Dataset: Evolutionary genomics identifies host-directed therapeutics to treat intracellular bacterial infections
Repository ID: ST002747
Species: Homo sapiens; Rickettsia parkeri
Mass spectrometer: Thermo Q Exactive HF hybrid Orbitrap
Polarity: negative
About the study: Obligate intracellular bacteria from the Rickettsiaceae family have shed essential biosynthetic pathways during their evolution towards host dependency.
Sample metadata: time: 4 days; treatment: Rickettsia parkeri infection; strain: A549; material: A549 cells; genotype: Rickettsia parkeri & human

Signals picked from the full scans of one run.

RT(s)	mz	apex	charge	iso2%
576	370.979	7.0e5	1	-
576	663.048	1.5e5	-	-
576	225.099	2.6e5	-	-
576	497.102	1.7e5	-	-
577	345.034	3.1e5	-	-
577	364.082	1.8e5	-	-
577	229.047	1.8e5	-	-
578	352.968	2.3e5	-	-
578	233.936	1.5e5	-	-
578	664.118	9.2e5	1	6
578	254.991	2.8e5	-	-
578	435.119	1.9e5	-	-
578	244.141	1.3e5	-	-
578	90.988	2.9e5	-	-
578	266.088	1.6e5	-	-
578	356.015	1.5e5	-	-
578	574.935	1.1e5	-	-
579	754.361	3.6e5	2	-
579	518.068	1.4e5	-	-
579	606.873	1.0e5	-	-
579	427.004	1.5e5	-	-
580	445.015	1.3e6	1	4
580	187.942	9.5e5	-	-
580	232.931	7.9e5	-	-
580	617.029	6.1e5	1	-
580	229.937	3.9e5	-	-
580	64.756	3.8e5	-	-
580	288.987	3.3e5	-	-
580	327.010	3.0e5	-	-
580	64.757	2.9e5	-	-
580	451.050	2.1e5	-	-
580	442.089	1.7e5	-	-
580	552.953	1.7e5	-	-
580	779.083	1.6e5	-	-
580	476.958	1.4e5	-	-
580	186.934	1.3e5	-	-
580	540.066	1.2e5	-	-
580	358.947	2.8e5	-	-
580	378.981	2.0e5	-	-
580	78.957	1.7e5	-	-
580	437.061	1.6e5	-	-
580	541.034	1.3e5	-	-
580	470.058	1.1e5	-	-
581	382.550	8.6e5	2	-
581	96.953	3.7e5	-	-
581	318.094	1.4e5	-	-
581	766.109	1.3e5	1	-
581	174.988	1.3e5	-	-
581	188.942	1.1e5	-	-
582	216.135	3.5e5	-	-
582	377.013	3.4e5	-	-
582	193.024	3.2e5	-	-
582	289.033	3.0e5	1	-
582	348.001	2.6e5	-	-
582	380.939	2.2e5	-	-
582	387.010	1.3e5	-	-
582	362.875	1.1e5	-	-
582	422.088	1.1e5	-	-
582	274.152	1.2e5	-	-
583	126.905	7.9e5	-	-
583	405.982	1.8e5	-	-
583	314.905	1.8e5	-	-
583	412.882	1.3e5	-	-
583	96.952	4.1e5	-	-
583	308.005	2.3e5	-	-
583	394.059	1.9e5	-	-
583	346.843	1.3e5	-	-
583	184.940	1.0e5	-	-
583	246.073	1.4e5	-	-
584	632.205	5.9e5	1	7
584	355.088	3.2e5	1	-
584	246.146	1.9e5	-	-
584	730.182	1.3e5	-	-
585	96.986	3.7e5	-	-
585	230.126	1.5e5	-	-
585	209.030	1.5e5	-	-
585	282.121	1.0e5	-	-
586	711.091	3.1e5	2	-
586	73.568	2.4e5	-	-
586	430.205	1.4e5	-	-
586	218.067	1.3e5	-	-
586	730.090	1.1e5	-	-
586	708.108	1.0e5	-	-
586	540.053	1.1e6	1	4
586	662.604	3.2e5	-	-
586	96.988	3.2e5	-	-
586	398.130	2.5e5	-	-
586	858.056	2.1e5	1	-
586	391.147	1.6e5	-	-
586	73.569	1.5e5	-	-
586	134.047	5.4e5	-	-
587	195.051	1.5e5	-	-
587	96.953	2.9e5	-	-
587	191.070	2.1e5	-	-
587	302.147	1.6e5	-	-
587	186.990	1.3e5	-	-
588	190.973	2.7e5	-	-
588	303.167	1.1e5	-	-
588	202.120	6.4e5	1	-
588	241.094	1.4e5	-	-
588	283.105	1.4e5	-	-
588	445.015	1.1e6	1	4
588	96.952	3.0e5	-	-
588	190.970	2.8e5	-	-
588	275.125	2.1e5	-	-
588	233.930	1.6e5	-	-
588	327.010	1.3e5	-	-
588	378.981	1.0e5	-	-
589	87.009	4.0e5	-	-
589	454.976	3.7e5	1	-
589	380.939	1.5e5	-	-
589	233.936	1.3e5	-	-
589	358.947	1.2e5	-	-
589	274.141	1.3e6	1	-
589	134.865	5.5e5	-	-
589	136.863	2.3e5	-	-
589	372.118	2.2e5	1	-
589	476.959	1.1e5	-	-
589	314.905	1.0e5	-	-
590	132.868	7.9e5	-	-
591	519.052	8.2e5	1	5
591	290.968	6.6e5	1	-
591	431.036	2.4e5	-	-
591	593.089	1.7e5	-	-
591	191.028	1.4e5	-	-
591	388.945	1.1e5	-	-
591	90.988	2.3e5	-	-
591	533.106	1.4e5	1	-
591	146.923	1.3e5	-	-
592	78.959	1.2e6	-	-
592	319.037	4.3e5	1	-
592	191.067	3.1e5	-	-
592	191.010	1.7e5	-	-
592	656.042	1.6e5	-	-
592	111.009	7.3e5	-	-
592	232.130	3.6e5	1	-
592	308.099	2.3e5	-	-
592	114.933	1.4e5	-	-
592	191.012	1.3e5	-	-
592	279.908	1.3e5	-	-
593	354.061	9.5e5	1	-
593	189.088	1.6e5	-	-
593	530.173	1.1e5	1	-
593	377.013	4.5e5	-	-
593	322.044	3.2e5	1	-
593	298.930	3.1e5	-	-
593	621.038	2.9e5	1	-
593	288.131	2.2e5	-	-
593	269.089	2.2e5	-	-
593	752.247	1.3e5	1	-
594	613.140	5.9e5	1	8
594	260.125	2.9e5	1	-
594	726.034	1.2e5	-	-
594	89.024	1.3e6	-	-
594	67.344	9.5e5	-	-
594	151.519	5.9e5	-	-
594	151.523	4.4e5	-	-
594	605.791	4.3e5	3	-
594	606.339	4.1e5	1	-
594	704.052	3.8e5	1	9
594	628.057	3.6e5	-	-
594	67.454	3.0e5	-	-
594	633.035	2.8e5	2	-
594	239.016	2.5e5	-	-
594	792.068	2.0e5	1	-
594	706.000	1.7e5	1	30
594	445.053	1.2e5	-	-
594	151.770	1.2e5	-	-
595	289.115	1.3e5	-	-
596	126.905	6.7e5	-	-
596	202.072	1.2e5	-	-
596	248.078	4.1e5	1	-
596	378.481	1.0e5	-	-
596	91.019	2.8e5	-	-
597	370.979	1.2e6	-	-
597	282.962	7.3e5	-	-
597	377.013	4.0e5	-	-
597	292.923	1.5e5	-	-
598	90.987	2.7e5	-	-
598	89.024	1.2e6	-	-
598	436.033	1.1e5	-	-
599	288.987	7.1e5	1	5
599	97.959	4.0e5	-	-
599	196.885	2.9e5	-	-
599	176.917	2.8e5	-	-
599	132.868	7.7e5	-	-
599	216.909	5.8e5	-	-
599	195.927	4.6e5	-	-
599	523.989	3.1e5	-	-
599	319.162	2.8e5	-	-
599	136.863	2.2e5	-	-
599	449.152	2.2e5	-	-
599	264.942	2.0e5	-	-
599	633.005	1.7e5	-	-
599	190.973	1.7e5	-	-
600	134.865	4.6e5	-	-
600	164.947	1.4e5	-	-
600	237.888	5.2e5	-	-
600	102.949	1.9e5	-	-
600	284.957	1.8e5	-	-
600	216.919	1.7e5	-	-
600	314.896	1.0e5	-	-
601	78.959	9.7e5	-	-
601	191.067	2.1e5	-	-
601	191.009	1.4e5	-	-
601	146.939	9.8e5	-	-
601	370.979	5.2e5	-	-
601	524.000	1.9e5	-	-
601	372.984	1.0e5	-	-
602	296.038	3.7e5	-	-
602	191.071	1.6e5	-	-
602	685.005	1.5e5	-	-
602	663.021	3.7e5	1	-
603	587.030	3.8e5	1	-
603	275.017	3.1e5	-	-
603	592.008	2.3e5	2	-
603	664.973	1.6e5	1	-
603	62.895	1.5e5	-	-
603	751.041	1.3e5	-	-
603	62.784	9.4e5	-	-
603	62.785	5.1e5	-	-
603	141.262	3.4e5	-	-
603	141.266	2.5e5	-	-
603	91.000	1.1e5	-	-
603	621.038	4.9e5	1	-
603	96.952	1.9e5	-	-
603	421.124	1.1e5	-	-
604	126.905	9.1e5	-	-
604	78.959	8.2e5	-	-
604	273.002	7.5e5	1	-
604	356.989	1.5e5	-	-
604	370.969	1.2e5	-	-
604	191.030	1.2e5	-	-
604	576.033	1.1e5	2	-
604	633.023	1.7e5	1	-
606	536.069	1.3e5	-	-
606	190.970	1.2e5	-	-
606	588.075	9.7e5	1	6
606	523.058	3.2e5	1	11
606	387.118	1.6e5	1	-
606	447.048	1.3e5	1	22
606	158.941	1.0e5	-	-
607	61.988	5.1e5	-	-
607	353.005	3.8e5	1	-
607	96.953	1.3e5	-	-
608	210.950	4.5e5	1	16
608	652.047	4.0e5	1	5
608	640.141	2.5e5	1	-
608	158.943	1.4e5	-	-
608	164.944	1.4e5	1	-
608	505.978	1.3e5	-	-
608	262.921	1.2e5	-	-
608	226.966	1.1e5	-	-
609	96.972	1.3e5	-	-
609	380.015	1.2e5	1	-
610	306.076	2.7e5	1	-
610	159.017	1.1e5	-	-
610	611.424	1.1e5	1	-
610	633.113	5.3e5	1	29
610	67.906	3.6e5	-	-
610	709.123	3.5e5	1	14
610	241.060	2.5e5	-	-
610	67.907	2.2e5	-	-
610	622.130	1.8e5	2	-
610	665.065	1.8e5	1	33
610	152.786	1.3e5	-	-
610	731.093	1.1e5	1	-
610	353.059	2.4e5	1	12
611	126.905	8.9e5	-	-
612	90.987	1.8e5	-	-
612	554.123	1.7e5	1	-
612	159.015	1.4e5	-	-
612	810.044	1.2e5	1	15
612	840.046	1.0e5	1	-
613	485.199	1.3e5	1	-
614	126.905	8.6e5	-	-
614	78.959	6.0e5	-	-
614	423.030	2.0e5	-	-
614	282.962	1.4e5	-	-
614	159.017	1.2e5	-	-
615	406.964	5.7e5	1	11
615	604.070	3.9e5	1	-
615	111.009	3.6e5	1	-
615	308.978	3.6e5	-	-
615	360.971	3.1e5	1	-
615	402.011	2.7e5	-	-
615	84.748	2.4e5	-	-
615	678.986	2.1e5	-	-
615	84.749	2.0e5	-	-
615	436.966	1.9e5	-	-
615	370.979	1.4e5	-	-
615	524.982	1.3e5	-	-
615	64.337	7.4e5	-	-
615	469.993	3.4e5	2	-
615	578.762	2.0e5	-	-
616	144.757	3.1e5	-	-
616	579.281	2.4e5	1	-
616	144.761	2.2e5	-	-
616	369.590	1.5e5	-	-
616	64.449	1.2e5	-	-
616	561.540	1.1e5	2	-
616	299.994	9.1e5	2	-
616	64.338	8.2e5	-	-
616	590.012	2.4e5	2	-
616	348.983	1.8e5	2	-
616	315.969	1.7e5	-	-
616	529.107	1.6e5	2	-
616	632.947	1.2e5	-	-
617	600.995	4.6e5	1	17
617	535.085	1.8e5	2	-
618	114.989	4.6e5	1	15
618	61.988	4.9e5	-	-
618	130.984	4.5e5	1	15
618	304.909	1.4e5	1	-
618	272.959	3.0e5	1	29
619	442.017	5.6e5	-	-
619	264.952	2.0e5	-	-
619	91.021	1.7e5	-	-
619	368.999	6.9e5	1	-
620	126.905	8.5e5	-	-
620	547.957	4.1e5	-	-
620	638.031	3.7e5	1	-
620	374.459	1.0e5	-	-
622	529.108	2.2e5	2	-
622	78.959	4.7e5	-	-
622	432.971	1.3e5	-	-
623	126.905	8.7e5	-	-
624	61.988	5.1e5	-	-
625	436.966	1.4e5	-	-
625	524.930	1.3e5	1	-
626	505.989	2.6e5	-	-
626	532.444	1.0e5	-	-
628	91.020	2.2e5	-	-
628	126.905	8.2e5	-	-
628	61.988	4.9e5	-	-
628	78.959	4.3e5	-	-
629	604.906	5.2e5	-	-
629	91.019	2.0e5	-	-
629	482.962	1.4e5	-	-
629	301.949	1.4e5	-	-
629	558.900	2.3e5	1	-
630	89.025	1.1e6	-	-
630	90.988	2.1e5	-	-
630	96.952	1.0e5	-	-
631	126.905	8.0e5	-	-
632	290.436	3.7e5	-	-
632	581.879	2.7e5	1	-
632	576.911	2.5e5	-	-
633	61.988	5.1e5	-	-
633	535.873	1.5e5	-	-
634	96.988	1.0e5	-	-
636	126.905	8.1e5	-	-
636	78.959	3.9e5	-	-
637	61.988	4.8e5	-	-
637	78.959	3.9e5	-	-
637	91.005	2.0e5	-	-
638	61.988	4.9e5	-	-
638	91.020	1.9e5	-	-
639	226.928	1.2e5	-	-
640	126.905	8.7e5	-	-
642	78.959	4.3e5	-	-
643	126.905	8.7e5	-	-
644	89.024	1.2e6	-	-
644	61.988	5.0e5	-	-
645	146.939	9.3e5	-	-
645	132.868	2.8e5	-	-
645	575.630	2.7e5	2	-
646	61.988	5.5e5	-	-
646	78.959	4.0e5	-	-
646	597.152	2.8e5	2	-
647	61.988	5.7e5	-	-
647	401.917	1.6e5	2	-
647	111.009	1.0e5	-	-
647	309.947	1.0e5	-	-
648	126.905	8.6e5	-	-
648	401.416	6.7e5	1	-
648	91.019	2.3e5	-	-
649	61.988	5.8e5	-	-
650	78.959	3.6e5	-	-
650	126.905	8.4e5	-	-
652	389.902	3.2e5	2	-
652	126.905	8.3e5	-	-
652	61.988	5.5e5	-	-
652	132.868	2.8e5	-	-
652	111.009	1.0e5	-	-
653	78.959	3.7e5	-	-
653	89.024	1.3e6	-	-
653	126.905	8.6e5	-	-
655	61.988	5.9e5	-	-
655	132.868	3.5e5	-	-
656	389.410	1.2e5	-	-
657	61.988	5.4e5	-	-
657	409.413	1.8e5	2	-
658	111.009	1.1e5	-	-
658	126.905	8.8e5	-	-
658	78.959	3.8e5	-	-
658	102.949	1.8e5	-	-
659	61.988	6.1e5	-	-
659	87.009	3.5e5	-	-
659	91.019	2.0e5	-	-
